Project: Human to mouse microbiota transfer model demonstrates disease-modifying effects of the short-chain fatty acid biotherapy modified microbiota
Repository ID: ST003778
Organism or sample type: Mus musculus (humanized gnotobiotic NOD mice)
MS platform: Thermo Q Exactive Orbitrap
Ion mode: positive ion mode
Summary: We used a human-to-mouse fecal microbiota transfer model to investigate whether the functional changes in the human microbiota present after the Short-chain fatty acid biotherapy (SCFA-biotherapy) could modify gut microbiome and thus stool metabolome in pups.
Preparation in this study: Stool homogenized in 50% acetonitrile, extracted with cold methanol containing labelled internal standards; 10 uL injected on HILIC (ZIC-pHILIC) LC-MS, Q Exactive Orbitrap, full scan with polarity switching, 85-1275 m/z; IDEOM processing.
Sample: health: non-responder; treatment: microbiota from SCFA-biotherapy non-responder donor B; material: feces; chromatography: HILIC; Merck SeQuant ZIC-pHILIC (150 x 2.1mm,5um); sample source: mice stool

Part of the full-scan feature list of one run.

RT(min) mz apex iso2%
7.71 295.0794 1.7e6 -
7.71 325.1054 1.6e6 -
7.71 395.1604 1.2e6 -
7.71 101.0599 1.1e6 -
7.73 408.3116 4.7e6 -
7.73 298.1279 3.7e6 -
7.73 118.0865 2.6e6 -
7.73 230.1393 2.4e6 -
7.73 195.1134 1.4e6 -
7.73 207.0869 1.2e6 -
7.74 238.1191 5.6e6 -
7.74 284.1262 3.3e6 -
7.74 162.0765 2.6e6 -
7.74 338.1229 2.3e6 -
7.74 373.2739 2.3e6 -
7.74 339.1071 2.2e6 -
7.74 364.2233 1.7e6 -
7.74 276.0884 1.4e6 -
7.76 398.1443 3.5e6 -
7.76 368.1335 2.2e6 -
7.76 99.0442 1.9e6 -
7.76 244.2639 1.8e6 -
7.76 98.0601 1.6e6 -
7.76 369.1307 1.5e6 -
7.76 220.1085 1.3e6 -
7.76 108.0446 1.2e6 -
7.77 248.1498 2.8e6 -
7.77 308.1123 2.8e6 -
7.77 412.1602 2.0e6 -
7.77 255.0866 1.9e6 -
7.77 149.0713 1.7e6 -
7.77 179.0708 1.6e6 -
7.77 162.0554 1.3e6 -
7.79 311.1605 3.3e6 -
7.79 290.1025 1.8e6 -
7.79 278.1128 1.7e6 -
7.80 147.0768 1.4e6 -
7.80 207.0659 1.4e6 -
7.80 282.1192 1.3e6 -
7.80 348.1650 1.2e6 -
7.82 209.0926 2.0e6 -
7.82 359.1813 1.1e6 -
7.83 316.1907 3.5e6 -
7.83 239.1028 2.9e6 -
7.83 628.1870 2.3e6 -
7.83 406.1716 1.7e6 -
7.83 373.2336 1.7e6 -
7.83 375.1753 1.6e6 -
7.83 493.1414 1.1e6 -
7.85 206.0930 5.1e6 -
7.85 302.1230 4.6e6 -
7.85 270.1336 3.7e6 -
7.85 351.0175 3.3e6 -
7.85 140.0822 2.9e6 -
7.85 346.1491 1.8e6 -
7.85 272.0640 1.7e6 -
7.85 437.2656 1.3e6 -
7.86 180.1021 1.9e6 -
7.86 245.1220 1.0e6 -
7.88 260.0923 2.3e6 -
7.88 467.2517 1.0e6 -
7.89 234.0876 3.2e6 -
7.89 198.0877 3.0e6 -
7.89 166.0866 2.3e6 -
7.89 214.0712 2.3e6 -
7.89 210.0878 1.9e6 -
7.89 190.0869 1.3e6 -
7.89 340.1987 1.2e6 -
7.89 267.0976 1.2e6 -
7.89 873.5228 1.1e6 -
7.91 235.0605 2.1e6 -
7.91 205.0978 1.5e6 -
7.91 429.1891 1.0e6 -
7.92 236.1034 4.3e6 -
7.92 351.1674 4.0e6 -
7.92 195.0770 3.9e6 -
7.92 120.0559 3.6e6 -
7.92 237.0981 1.4e6 -
7.92 166.0504 1.3e6 -
7.92 241.1279 1.1e6 -
7.96 293.0637 4.5e6 -
7.96 335.1354 4.4e6 -
7.96 210.0766 3.1e6 -
7.96 263.0780 1.7e6 -
7.96 227.0922 1.6e6 -
7.96 245.1022 1.6e6 -
7.96 333.1563 1.4e6 -
7.96 227.1279 1.4e6 -
7.96 223.0605 1.1e6 -
7.96 196.0611 1.1e6 -
7.96 263.1140 1.1e6 -
7.97 269.1618 3.6e6 -
7.97 134.0814 2.4e6 -
7.97 452.1657 2.3e6 -
7.97 194.1181 1.8e6 -
7.97 368.1296 1.7e6 -
7.97 173.0926 1.5e6 -
7.97 432.1503 1.5e6 -
7.99 238.1442 2.1e6 -
7.99 374.1442 1.9e6 -
